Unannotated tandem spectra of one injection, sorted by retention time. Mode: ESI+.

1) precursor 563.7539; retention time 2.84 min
mz        INTENSITY
-------------------
110.066   253
120.075   804
129.096   486
136.068   459
199.172   356
201.114   322
207.104   999
235.104   330
237.114   712
329.129   259

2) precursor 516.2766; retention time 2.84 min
mz        INTENSITY
-------------------
120.076   384
129.096   999
159.071   440
159.083   552
173.083   403
186.117   379
201.117   326
254.137   391
303.190   361
489.262   405

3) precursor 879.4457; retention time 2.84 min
mz        INTENSITY
-------------------
219.141   486
242.137   866
243.121   554
247.134   517
343.147   652
406.176   501
476.191   999
484.255   514
589.273   435
647.310   845

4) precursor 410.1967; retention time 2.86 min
mz        INTENSITY
-------------------
104.049   169
105.065   81
120.076   999
130.060   182
132.076   147
158.091   137
206.092   606
251.112   739
252.115   89
279.160   186

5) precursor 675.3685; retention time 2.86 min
mz        INTENSITY
-------------------
171.070   592
189.080   273
227.167   157
243.125   155
300.108   999
318.118   974
319.120   146
413.188   178
431.198   659
544.278   183

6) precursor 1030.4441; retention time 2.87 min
mz        INTENSITY
-------------------
120.076   768
244.156   496
267.140   999
295.134   774
346.124   423
415.214   369
424.171   431
493.190   305
546.249   308
928.421   531

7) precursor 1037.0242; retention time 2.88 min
mz        INTENSITY
-------------------
244.089   585
258.103   366
258.139   406
315.125   943
359.186   549
412.212   859
428.206   632
430.222   999
503.237   466
543.304   867

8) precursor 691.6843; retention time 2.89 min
mz        INTENSITY
-------------------
131.078   507
157.131   579
159.075   999
185.124   468
189.120   847
214.117   510
258.141   612
359.184   491
412.213   729
430.222   525

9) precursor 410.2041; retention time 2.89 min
mz        INTENSITY
-------------------
104.051   237
120.078   999
121.082   85
130.062   120
132.077   150
158.091   129
206.096   511
207.097   117
251.117   658
279.164   321

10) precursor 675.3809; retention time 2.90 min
mz        INTENSITY
-------------------
120.077   307
171.072   998
187.102   276
201.119   354
227.170   407
243.130   265
300.114   999
318.126   432
431.206   469
544.290   294

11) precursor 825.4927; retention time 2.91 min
mz        INTENSITY
-------------------
199.177   64
227.170   147
284.119   320
369.206   74
397.201   282
486.247   999
487.249   227
599.328   120
623.364   70
825.493   142

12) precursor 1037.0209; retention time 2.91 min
mz        INTENSITY
-------------------
258.140   458
313.142   409
315.124   660
341.175   411
412.212   656
428.206   544
430.221   999
525.295   419
543.301   816
735.868   473

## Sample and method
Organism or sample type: Homo sapiens
MS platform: maXis
Preparation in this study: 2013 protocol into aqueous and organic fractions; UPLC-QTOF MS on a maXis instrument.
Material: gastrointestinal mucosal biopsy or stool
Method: organic extract, maXis
Project: Human dataset
Tags: Human, Gastrointestinal tract
Repository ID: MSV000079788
